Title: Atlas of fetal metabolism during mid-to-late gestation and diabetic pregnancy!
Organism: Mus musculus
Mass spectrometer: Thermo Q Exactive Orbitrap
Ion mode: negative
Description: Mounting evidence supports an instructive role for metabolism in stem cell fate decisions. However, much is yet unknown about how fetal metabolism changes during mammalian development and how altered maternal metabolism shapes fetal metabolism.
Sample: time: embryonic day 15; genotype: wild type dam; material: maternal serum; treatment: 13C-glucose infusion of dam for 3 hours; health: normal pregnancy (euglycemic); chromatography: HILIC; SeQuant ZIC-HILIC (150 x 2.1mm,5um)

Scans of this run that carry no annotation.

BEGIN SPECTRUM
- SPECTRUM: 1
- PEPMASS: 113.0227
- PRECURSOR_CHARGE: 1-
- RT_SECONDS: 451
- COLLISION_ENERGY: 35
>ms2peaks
* 55.0174 | 3
* 57.0330 | 13
* 67.0173 | 4
* 68.9940 | 4
* 71.0122 | 4
* 72.9911 | 3
* 83.0120 | 5
* 84.0201 | 14
* 85.0279 | 100
* 86.0313 | 7
* 95.0122 | 7
* 113.0229 | 12
END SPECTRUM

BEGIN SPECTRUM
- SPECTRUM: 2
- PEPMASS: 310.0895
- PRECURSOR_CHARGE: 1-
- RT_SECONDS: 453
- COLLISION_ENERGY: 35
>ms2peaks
* 79.9556 | 7
* 88.0387 | 5
* 124.0056 | 100
END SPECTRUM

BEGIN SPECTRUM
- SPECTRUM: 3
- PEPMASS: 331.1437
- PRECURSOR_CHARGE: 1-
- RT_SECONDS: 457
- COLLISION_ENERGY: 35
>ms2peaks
* 109.0391 | 2
* 125.0341 | 3
* 127.0496 | 20
* 128.0336 | 6
* 145.0601 | 100
* 146.0638 | 2
END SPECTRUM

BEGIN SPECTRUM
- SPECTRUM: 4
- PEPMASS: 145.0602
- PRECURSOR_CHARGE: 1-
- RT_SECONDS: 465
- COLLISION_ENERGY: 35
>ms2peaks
* 56.9942 | 2
* 58.0282 | 3
* 69.9010 | 2
* 71.0122 | 8
* 72.0075 | 4
* 72.9913 | 2
* 74.0231 | 12
* 82.0282 | 6
* 83.0482 | 3
* 84.0438 | 21
* 86.0231 | 5
* 89.1204 | 2
* 97.0386 | 3
* 98.0231 | 4
* 101.0594 | 3
* 101.0704 | 17
* 102.0543 | 5
* 107.0231 | 10
* 109.0389 | 19
* 114.0544 | 3
* 115.0014 | 3
* 125.0340 | 11
* 127.0113 | 3
* 127.0496 | 91
* 128.0335 | 48
* 128.0526 | 13
* 129.0366 | 4
* 145.0601 | 100
END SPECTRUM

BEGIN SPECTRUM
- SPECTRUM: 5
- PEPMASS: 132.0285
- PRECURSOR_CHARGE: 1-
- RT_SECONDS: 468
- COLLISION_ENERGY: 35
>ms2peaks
* 86.0233 | 4
* 88.0388 | 100
* 88.0605 | 2
* 114.0180 | 6
* 132.0285 | 41
END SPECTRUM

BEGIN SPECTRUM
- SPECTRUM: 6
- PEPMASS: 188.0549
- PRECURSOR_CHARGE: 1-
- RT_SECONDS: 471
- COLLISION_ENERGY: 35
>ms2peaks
* 58.0283 | 7
* 59.0123 | 33
* 84.0442 | 2
* 100.0385 | 4
* 100.0751 | 25
* 102.0543 | 100
* 103.0576 | 7
* 126.0542 | 9
* 128.0335 | 96
* 129.0368 | 8
* 144.0649 | 35
* 145.0687 | 3
* 146.0444 | 12
* 170.0441 | 19
* 188.0548 | 18
END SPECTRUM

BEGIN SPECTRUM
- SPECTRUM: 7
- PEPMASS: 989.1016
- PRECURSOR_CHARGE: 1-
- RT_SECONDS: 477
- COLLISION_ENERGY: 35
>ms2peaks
* 159.1120 | 4
* 273.0715 | 3
* 291.0821 | 8
* 555.9702 | 3
* 611.0124 | 6
* 635.0121 | 4
* 639.0059 | 3
* 651.0038 | 3
* 653.0220 | 33
* 697.0116 | 100
END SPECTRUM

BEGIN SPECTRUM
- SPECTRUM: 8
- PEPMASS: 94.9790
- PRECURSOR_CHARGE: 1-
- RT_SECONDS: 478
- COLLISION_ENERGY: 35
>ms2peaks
* 76.9684 | 100
* 94.9789 | 76
END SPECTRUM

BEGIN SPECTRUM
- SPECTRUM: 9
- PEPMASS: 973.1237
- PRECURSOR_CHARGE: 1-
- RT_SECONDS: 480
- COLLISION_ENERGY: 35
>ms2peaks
* 88.0388 | 3
* 157.0965 | 2
* 159.1123 | 5
* 201.0866 | 3
* 273.0717 | 5
* 291.0823 | 11
* 313.0515 | 4
* 593.0530 | 2
* 595.0336 | 4
* 619.0330 | 2
* 623.0275 | 2
* 635.0294 | 6
* 637.0446 | 20
* 681.0345 | 100
END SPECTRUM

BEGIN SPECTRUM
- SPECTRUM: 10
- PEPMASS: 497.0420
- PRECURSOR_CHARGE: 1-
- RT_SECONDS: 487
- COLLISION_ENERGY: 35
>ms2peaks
* 74.0231 | 4
* 86.0231 | 8
* 114.0544 | 5
* 143.0809 | 15
* 155.0809 | 6
* 157.0966 | 100
* 158.1001 | 4
* 201.0862 | 2
* 337.9901 | 3
* 365.0740 | 7
* 407.0474 | 3
* 409.0634 | 3
END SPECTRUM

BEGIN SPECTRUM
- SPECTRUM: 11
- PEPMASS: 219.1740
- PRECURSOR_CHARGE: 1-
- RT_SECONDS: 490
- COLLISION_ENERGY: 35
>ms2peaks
* 219.0943 | 1
* 219.1396 | 1
* 219.1742 | 100
* 219.2181 | 1
* 219.2665 | 1
END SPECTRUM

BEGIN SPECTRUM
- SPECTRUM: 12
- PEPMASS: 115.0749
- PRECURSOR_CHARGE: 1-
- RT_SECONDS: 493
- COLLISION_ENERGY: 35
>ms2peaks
* 59.0123 | 41
* 68.9943 | 7
* 71.0122 | 100
* 71.0487 | 20
* 74.0231 | 85
* 80.9345 | 5
* 98.0228 | 7
* 115.0748 | 40
END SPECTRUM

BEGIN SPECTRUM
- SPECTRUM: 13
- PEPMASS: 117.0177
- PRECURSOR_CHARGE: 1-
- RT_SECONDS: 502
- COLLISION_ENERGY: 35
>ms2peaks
* 59.0123 | 2
* 60.9916 | 11
* 71.0124 | 6
* 72.9683 | 4
* 73.0279 | 100
* 74.0233 | 3
* 74.0312 | 5
* 99.0072 | 3
* 117.0178 | 7
END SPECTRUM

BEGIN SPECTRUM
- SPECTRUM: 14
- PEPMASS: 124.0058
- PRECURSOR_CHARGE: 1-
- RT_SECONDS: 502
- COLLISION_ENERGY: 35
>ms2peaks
* 79.9559 | 37
* 94.0280 | 8
* 124.0057 | 100
END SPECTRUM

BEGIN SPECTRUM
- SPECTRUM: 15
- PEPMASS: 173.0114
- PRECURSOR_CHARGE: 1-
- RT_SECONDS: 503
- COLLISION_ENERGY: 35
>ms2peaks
* 59.0122 | 4
* 71.0122 | 5
* 72.9914 | 5
* 78.9574 | 25
* 80.9615 | 3
* 83.0121 | 4
* 85.0278 | 39
* 88.0387 | 7
* 89.9240 | 3
* 90.9220 | 8
* 90.9317 | 7
* 91.9299 | 8
* 99.0070 | 12
* 100.9397 | 3
* 101.0227 | 9
* 106.9167 | 6
* 107.9247 | 16
* 111.0072 | 100
* 112.0107 | 12
* 112.0386 | 3
* 129.0177 | 19
* 130.0490 | 3
* 131.0809 | 13
* 154.9462 | 25
* 154.9584 | 5
* 154.9970 | 11
* 155.9449 | 3
* 173.0075 | 7
END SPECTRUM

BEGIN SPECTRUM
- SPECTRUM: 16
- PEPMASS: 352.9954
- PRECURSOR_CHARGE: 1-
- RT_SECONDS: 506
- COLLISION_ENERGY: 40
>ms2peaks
* 61.0190 | 22
* 74.0224 | 34
* 86.0232 | 6
* 88.0388 | 10
* 89.0414 | 4
* 92.0329 | 34
* 105.0362 | 27
* 118.0396 | 13
* 123.0467 | 10
* 149.9524 | 6
* 151.9679 | 7
* 155.0811 | 19
* 157.0970 | 11
* 183.9718 | 3
* 192.9940 | 3
* 211.9519 | 18
* 221.0242 | 4
* 229.0928 | 4
* 236.9836 | 5
* 237.0379 | 7
* 248.9858 | 3
* 254.9952 | 4
* 257.0353 | 4
* 263.0004 | 100
* 265.0322 | 26
* 266.9951 | 3
* 294.9898 | 4
* 309.0180 | 5
END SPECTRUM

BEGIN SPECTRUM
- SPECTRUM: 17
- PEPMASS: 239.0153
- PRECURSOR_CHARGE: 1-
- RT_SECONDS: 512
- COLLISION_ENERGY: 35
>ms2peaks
* 64.9509 | 5
* 71.9897 | 3
* 74.0054 | 69
* 86.0231 | 12
* 117.9952 | 4
* 120.0108 | 100
* 151.9831 | 10
* 223.0262 | 3
END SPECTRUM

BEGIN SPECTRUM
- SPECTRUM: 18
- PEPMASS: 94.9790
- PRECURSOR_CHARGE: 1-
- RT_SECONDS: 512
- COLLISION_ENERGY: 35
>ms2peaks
* 76.9684 | 100
* 94.9789 | 48
END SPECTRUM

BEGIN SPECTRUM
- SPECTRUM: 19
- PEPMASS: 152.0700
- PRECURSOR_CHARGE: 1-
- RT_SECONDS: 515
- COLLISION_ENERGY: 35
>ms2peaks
* 64.9509 | 29
* 68.9966 | 35
* 74.0054 | 100
* 86.0229 | 13
* 122.0357 | 31
* 134.0342 | 15
END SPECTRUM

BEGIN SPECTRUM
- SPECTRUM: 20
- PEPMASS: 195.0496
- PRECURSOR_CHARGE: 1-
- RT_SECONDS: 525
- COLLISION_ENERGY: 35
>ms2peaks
* 59.0123 | 16
* 71.0122 | 17
* 72.0154 | 12
* 72.9914 | 24
* 75.0071 | 100
* 80.9637 | 15
* 85.0279 | 16
* 87.0070 | 14
* 89.0134 | 9
* 89.0224 | 9
* 102.0262 | 7
* 114.0262 | 17
* 115.0294 | 29
* 129.0176 | 24
* 176.9277 | 41
* 177.0387 | 10
* 195.0491 | 77
END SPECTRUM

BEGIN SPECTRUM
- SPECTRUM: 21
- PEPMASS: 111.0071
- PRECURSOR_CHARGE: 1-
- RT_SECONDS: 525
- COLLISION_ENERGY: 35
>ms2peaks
* 55.6723 | 7
* 57.8460 | 8
* 68.9942 | 100
* 85.0282 | 21
END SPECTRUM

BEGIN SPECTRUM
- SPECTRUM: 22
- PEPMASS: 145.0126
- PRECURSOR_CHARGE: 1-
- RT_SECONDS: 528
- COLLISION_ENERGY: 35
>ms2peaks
* 56.9943 | 2
* 57.0330 | 8
* 71.0123 | 3
* 73.0280 | 15
* 83.0123 | 2
* 99.0073 | 2
* 101.0227 | 100
* 102.0260 | 12
* 145.0125 | 9
END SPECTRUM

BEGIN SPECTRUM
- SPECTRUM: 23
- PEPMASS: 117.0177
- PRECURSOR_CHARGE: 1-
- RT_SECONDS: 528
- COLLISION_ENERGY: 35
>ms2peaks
* 60.9915 | 9
* 72.9680 | 3
* 73.0279 | 100
* 74.0312 | 7
* 99.0071 | 7
* 117.0177 | 23
END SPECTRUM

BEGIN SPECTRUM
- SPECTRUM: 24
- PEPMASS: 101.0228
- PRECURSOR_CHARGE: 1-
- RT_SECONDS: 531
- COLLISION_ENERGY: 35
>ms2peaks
* 56.9943 | 100
* 57.0330 | 8
* 60.9916 | 43
* 65.0043 | 3
* 73.0277 | 9
* 101.0227 | 63
END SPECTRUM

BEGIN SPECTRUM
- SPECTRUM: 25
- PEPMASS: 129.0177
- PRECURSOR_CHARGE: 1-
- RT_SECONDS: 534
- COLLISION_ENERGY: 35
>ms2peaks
* 57.0330 | 7
* 58.9923 | 100
* 67.0174 | 14
* 68.9941 | 100
* 72.9560 | 3
* 79.9558 | 8
* 85.0278 | 12
END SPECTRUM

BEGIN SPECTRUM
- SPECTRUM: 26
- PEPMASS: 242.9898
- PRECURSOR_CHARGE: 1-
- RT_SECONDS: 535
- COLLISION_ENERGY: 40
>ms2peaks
* 56.0147 | 7
* 60.9916 | 100
* 64.9154 | 7
* 76.1099 | 7
* 78.9571 | 9
* 96.9677 | 18
* 101.0228 | 9
* 102.0261 | 50
* 103.0294 | 56
* 147.0189 | 38
* 165.0540 | 11
END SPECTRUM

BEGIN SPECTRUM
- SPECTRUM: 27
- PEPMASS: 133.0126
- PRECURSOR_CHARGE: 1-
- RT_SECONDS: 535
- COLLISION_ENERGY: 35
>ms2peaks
* 71.0122 | 41
* 72.0156 | 5
* 72.9915 | 8
* 80.9638 | 2
* 87.0071 | 2
* 89.0224 | 7
* 96.9679 | 6
* 114.9705 | 3
* 115.0020 | 100
* 116.0053 | 17
* 133.0125 | 36
END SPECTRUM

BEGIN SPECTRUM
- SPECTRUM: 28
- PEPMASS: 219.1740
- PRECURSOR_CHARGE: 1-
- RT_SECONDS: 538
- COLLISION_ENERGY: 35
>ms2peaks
* 219.0987 | 1
* 219.1392 | 2
* 219.1742 | 100
* 219.2197 | 1
* 219.2621 | 1
END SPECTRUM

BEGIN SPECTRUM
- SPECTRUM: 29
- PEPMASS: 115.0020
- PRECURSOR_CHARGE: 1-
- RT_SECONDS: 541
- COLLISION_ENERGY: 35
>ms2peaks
* 68.9942 | 6
* 71.0122 | 100
* 71.0487 | 10
* 72.0156 | 4
* 80.9399 | 3
* 115.0023 | 5
END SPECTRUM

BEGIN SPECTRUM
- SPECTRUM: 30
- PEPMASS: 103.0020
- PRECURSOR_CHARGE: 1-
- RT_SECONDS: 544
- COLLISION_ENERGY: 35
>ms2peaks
* 57.0331 | 8
* 59.0123 | 100
* 60.0075 | 6
* 60.0156 | 2
* 73.0279 | 3
* 103.0021 | 7
END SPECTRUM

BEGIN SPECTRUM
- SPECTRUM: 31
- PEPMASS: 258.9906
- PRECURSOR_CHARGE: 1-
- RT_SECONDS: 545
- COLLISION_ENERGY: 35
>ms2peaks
* 78.9574 | 6
* 79.9557 | 6
* 80.9635 | 27
* 93.0327 | 5
* 95.9507 | 4
* 96.9678 | 10
* 106.0407 | 2
* 107.0485 | 21
* 121.0279 | 3
* 133.0279 | 4
* 135.0434 | 100
* 179.0332 | 13
* 187.0054 | 52
* 215.0007 | 8
* 258.9905 | 8
END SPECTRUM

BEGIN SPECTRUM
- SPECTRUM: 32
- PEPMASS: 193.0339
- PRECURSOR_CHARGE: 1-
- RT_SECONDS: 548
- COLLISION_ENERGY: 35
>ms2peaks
* 59.0122 | 50
* 71.0123 | 51
* 72.9915 | 87
* 73.0280 | 24
* 85.0278 | 86
* 87.0064 | 11
* 89.0229 | 23
* 95.0126 | 19
* 101.0227 | 38
* 103.0020 | 31
* 105.0540 | 21
* 113.0149 | 19
* 113.0229 | 100
* 113.0827 | 11
END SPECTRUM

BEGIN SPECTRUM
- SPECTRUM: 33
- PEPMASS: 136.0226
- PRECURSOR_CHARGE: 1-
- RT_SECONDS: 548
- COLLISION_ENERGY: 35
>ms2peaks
* 73.0190 | 23
* 73.9948 | 4
* 74.0223 | 24
* 74.9982 | 5
* 78.9574 | 5
* 91.0294 | 4
* 92.0329 | 4
* 118.0121 | 100
* 119.0154 | 11
* 136.0225 | 40
END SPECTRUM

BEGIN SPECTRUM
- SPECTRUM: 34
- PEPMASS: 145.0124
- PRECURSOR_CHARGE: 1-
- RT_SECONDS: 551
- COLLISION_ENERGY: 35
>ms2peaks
* 50.9438 | 11
* 56.9943 | 100
* 83.0488 | 44
* 86.0226 | 22
* 100.9844 | 14
* 101.0226 | 35
* 101.0591 | 52
* 102.0539 | 17
* 127.0494 | 19
END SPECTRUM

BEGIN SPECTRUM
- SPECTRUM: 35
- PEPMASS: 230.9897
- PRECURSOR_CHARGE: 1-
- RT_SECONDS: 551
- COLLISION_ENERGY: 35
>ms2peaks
* 71.0122 | 7
* 79.9557 | 3
* 107.0485 | 18
* 115.0021 | 33
* 133.0125 | 100
* 151.0385 | 8
* 187.0055 | 8
END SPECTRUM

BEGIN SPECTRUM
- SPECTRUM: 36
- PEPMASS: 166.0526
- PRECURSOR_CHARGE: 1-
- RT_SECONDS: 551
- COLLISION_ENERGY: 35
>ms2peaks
* 68.9942 | 20
* 79.9557 | 36
* 80.9635 | 4
* 122.0314 | 2
* 166.0527 | 100
END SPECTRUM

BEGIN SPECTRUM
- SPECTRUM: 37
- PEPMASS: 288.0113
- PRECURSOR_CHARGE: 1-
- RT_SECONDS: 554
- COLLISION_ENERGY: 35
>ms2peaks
* 86.0230 | 11
* 100.0386 | 17
* 102.0544 | 61
* 112.0025 | 2
* 128.0338 | 7
* 132.0289 | 2
* 144.0286 | 4
* 146.0443 | 38
* 159.1124 | 3
* 172.0236 | 92
* 189.9635 | 2
* 190.0341 | 100
END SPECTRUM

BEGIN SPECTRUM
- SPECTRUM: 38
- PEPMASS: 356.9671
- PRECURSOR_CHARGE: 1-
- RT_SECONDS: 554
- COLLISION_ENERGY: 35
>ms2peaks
* 78.9573 | 5
* 79.9558 | 3
* 80.9636 | 31
* 93.0329 | 2
* 95.9505 | 2
* 96.9679 | 12
* 107.0486 | 7
* 133.0276 | 5
* 135.0435 | 60
* 179.0332 | 27
* 187.0055 | 74
* 215.0006 | 37
* 223.1368 | 2
* 236.9018 | 7
* 258.8815 | 5
* 258.9628 | 4
* 258.9908 | 100
* 259.0173 | 2
* 266.9960 | 8
* 320.8391 | 5
* 330.8826 | 2
END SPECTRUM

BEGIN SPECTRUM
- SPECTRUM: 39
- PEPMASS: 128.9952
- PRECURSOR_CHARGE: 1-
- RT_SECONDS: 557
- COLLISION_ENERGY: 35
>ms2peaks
* 54.0749 | 2
* 58.9923 | 82
* 67.0172 | 3
* 68.9942 | 71
* 79.9557 | 12
* 85.0278 | 9
* 85.0639 | 3
* 128.9952 | 100
END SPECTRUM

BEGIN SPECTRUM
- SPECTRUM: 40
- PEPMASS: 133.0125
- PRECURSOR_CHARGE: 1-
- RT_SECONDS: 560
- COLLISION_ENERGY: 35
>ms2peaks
* 71.0123 | 42
* 72.0156 | 5
* 72.9915 | 10
* 89.0228 | 7
* 115.0021 | 100
* 116.0054 | 14
* 133.0125 | 37
END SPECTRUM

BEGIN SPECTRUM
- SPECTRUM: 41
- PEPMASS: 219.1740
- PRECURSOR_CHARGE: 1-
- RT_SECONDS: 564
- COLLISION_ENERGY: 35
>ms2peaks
* 219.0894 | 1
* 219.1299 | 1
* 219.1741 | 100
* 219.2083 | 1
* 219.2195 | 1
* 219.2459 | 1
* 219.2701 | 1
END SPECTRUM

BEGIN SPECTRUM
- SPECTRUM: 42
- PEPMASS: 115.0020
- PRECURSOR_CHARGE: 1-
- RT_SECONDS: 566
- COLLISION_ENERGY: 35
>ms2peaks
* 50.9926 | 3
* 62.9352 | 2
* 68.9941 | 7
* 71.0123 | 100
* 71.0486 | 8
* 115.0021 | 7
END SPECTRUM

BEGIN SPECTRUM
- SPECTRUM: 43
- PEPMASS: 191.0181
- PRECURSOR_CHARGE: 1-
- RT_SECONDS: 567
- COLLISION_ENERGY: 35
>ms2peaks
* 57.0329 | 8
* 59.0122 | 2
* 71.0121 | 6
* 72.9911 | 2
* 73.0279 | 2
* 85.0279 | 33
* 87.0071 | 100
* 88.0105 | 3
* 101.0228 | 3
* 111.0071 | 96
* 112.0105 | 11
* 129.0174 | 8
* 141.1732 | 2
* 191.0185 | 5
END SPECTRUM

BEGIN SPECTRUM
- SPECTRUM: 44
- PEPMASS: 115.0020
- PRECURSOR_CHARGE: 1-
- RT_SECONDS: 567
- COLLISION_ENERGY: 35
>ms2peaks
* 59.0122 | 8
* 59.9669 | 7
* 60.9916 | 94
* 66.9307 | 7
* 71.0483 | 7
* 72.9683 | 38
* 73.0279 | 100
* 74.0231 | 11
END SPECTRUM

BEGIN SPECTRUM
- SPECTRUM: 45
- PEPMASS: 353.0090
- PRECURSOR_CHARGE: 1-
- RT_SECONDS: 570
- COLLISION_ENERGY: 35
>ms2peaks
* 183.9714 | 5
* 211.9668 | 7
* 236.9016 | 7
* 237.0346 | 13
* 262.9990 | 2
* 265.0298 | 100
* 283.0399 | 2
* 309.0195 | 30
* 353.0084 | 4
END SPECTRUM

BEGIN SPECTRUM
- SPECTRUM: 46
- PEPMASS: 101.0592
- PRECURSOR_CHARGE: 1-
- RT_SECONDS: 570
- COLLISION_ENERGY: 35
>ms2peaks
* 56.9943 | 92
* 57.0329 | 2
* 60.9916 | 51
* 73.0279 | 2
* 74.0235 | 2
* 74.0278 | 2
* 99.0412 | 4
* 101.0591 | 100
END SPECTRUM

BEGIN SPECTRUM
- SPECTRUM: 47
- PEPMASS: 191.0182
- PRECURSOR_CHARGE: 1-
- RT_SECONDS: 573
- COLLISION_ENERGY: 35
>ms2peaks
* 59.0124 | 25
* 86.0312 | 28
* 87.0071 | 31
* 88.0104 | 31
* 89.0136 | 23
* 112.0105 | 35
* 113.0138 | 100
* 168.9210 | 17
END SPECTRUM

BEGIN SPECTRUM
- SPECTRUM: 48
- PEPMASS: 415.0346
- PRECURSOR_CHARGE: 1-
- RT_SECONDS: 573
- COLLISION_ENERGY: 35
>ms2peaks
* 75.0071 | 9
* 89.0228 | 3
* 135.0282 | 100
END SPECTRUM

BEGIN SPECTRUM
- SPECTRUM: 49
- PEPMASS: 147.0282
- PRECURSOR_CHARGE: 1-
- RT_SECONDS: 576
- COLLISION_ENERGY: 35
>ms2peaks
* 59.0122 | 30
* 75.0072 | 29
* 85.0280 | 46
* 87.0070 | 67
* 129.0173 | 58
* 147.0272 | 100
END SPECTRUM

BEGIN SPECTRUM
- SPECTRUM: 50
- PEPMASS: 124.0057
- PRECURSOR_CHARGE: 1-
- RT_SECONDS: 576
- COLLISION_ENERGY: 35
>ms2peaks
* 55.9932 | 44
* 62.0336 | 44
* 94.0282 | 76
* 124.0057 | 100
END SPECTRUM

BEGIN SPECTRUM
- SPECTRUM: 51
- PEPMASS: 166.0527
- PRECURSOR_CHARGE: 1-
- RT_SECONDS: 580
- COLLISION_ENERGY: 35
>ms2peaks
* 68.9942 | 24
* 79.9344 | 1
* 79.9557 | 34
* 80.9636 | 3
* 87.0071 | 2
* 122.0311 | 2
* 166.0526 | 100
END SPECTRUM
